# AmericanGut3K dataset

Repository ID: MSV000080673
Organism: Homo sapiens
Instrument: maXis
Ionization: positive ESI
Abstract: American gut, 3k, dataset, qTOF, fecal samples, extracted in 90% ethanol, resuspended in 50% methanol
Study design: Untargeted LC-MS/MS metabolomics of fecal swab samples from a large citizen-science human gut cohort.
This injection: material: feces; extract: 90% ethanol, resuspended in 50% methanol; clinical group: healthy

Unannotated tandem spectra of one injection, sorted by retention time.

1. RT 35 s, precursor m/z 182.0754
136.0750:100 165.0534:90 123.0441:24 119.0487:10 147.0435:7 166.0576:6 137.0773:4

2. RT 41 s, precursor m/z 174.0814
174.0819:100 150.0162:10 112.1074:10 126.0541:10 120.9560:9 128.0710:9 128.1099:9 132.0010:8 142.9634:8 157.0573:8

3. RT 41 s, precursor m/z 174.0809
174.0817:100 87.0440:9 164.0217:8 159.9689:8 130.1037:8 125.0702:7 139.0329:7 129.0991:7 157.1503:6 115.0332:6

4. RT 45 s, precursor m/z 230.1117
142.0848:100 230.1114:25 198.0770:14 143.0894:13 169.0580:10 118.0889:10 114.0523:9 132.1042:9 111.0539:9 136.1104:9

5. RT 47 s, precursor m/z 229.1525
229.1536:100 142.0854:10 143.0896:1 170.0780:1 186.9560:1 124.0725:1 83.0736:1 219.0820:1 194.7913:1

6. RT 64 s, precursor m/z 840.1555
622.0295:100 219.1344:68 217.1551:41 623.0242:38 220.1279:17 540.0018:15 219.0987:14 173.1301:12 132.1063:11 455.9861:11

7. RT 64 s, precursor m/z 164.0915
164.0915:100 120.0798:41 131.0449:5 107.0465:5 141.1014:5 104.0536:4 156.0702:4 137.0783:4 118.0748:4 121.0532:4

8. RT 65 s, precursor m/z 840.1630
622.0340:100 219.1332:69 623.0316:19 455.9819:11 215.1325:10 549.0044:9 483.5042:8 655.1207:8 393.9724:8 477.9805:8

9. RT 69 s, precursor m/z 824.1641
622.0287:100 623.0323:31 203.1396:29 540.0336:13 201.0694:10 613.5149:10 511.9868:10 766.7128:10 616.1743:9 463.8672:9

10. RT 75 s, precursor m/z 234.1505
132.1021:100 187.1402:66 215.1388:60 86.0957:59 188.1425:33 234.1538:33 177.0209:14 217.0827:14 143.1201:14 218.0634:11

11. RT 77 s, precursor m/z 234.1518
187.1440:100 132.1026:89 234.1537:24 86.0964:16 133.1036:13 169.1326:11 142.1311:10 75.0641:9 215.1336:9 188.1379:9

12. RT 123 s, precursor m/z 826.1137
622.0289:100 205.0976:33 188.0702:27 623.0397:12 189.0715:7 540.0090:6 477.9871:6 146.0596:4 245.9341:4 558.0172:3
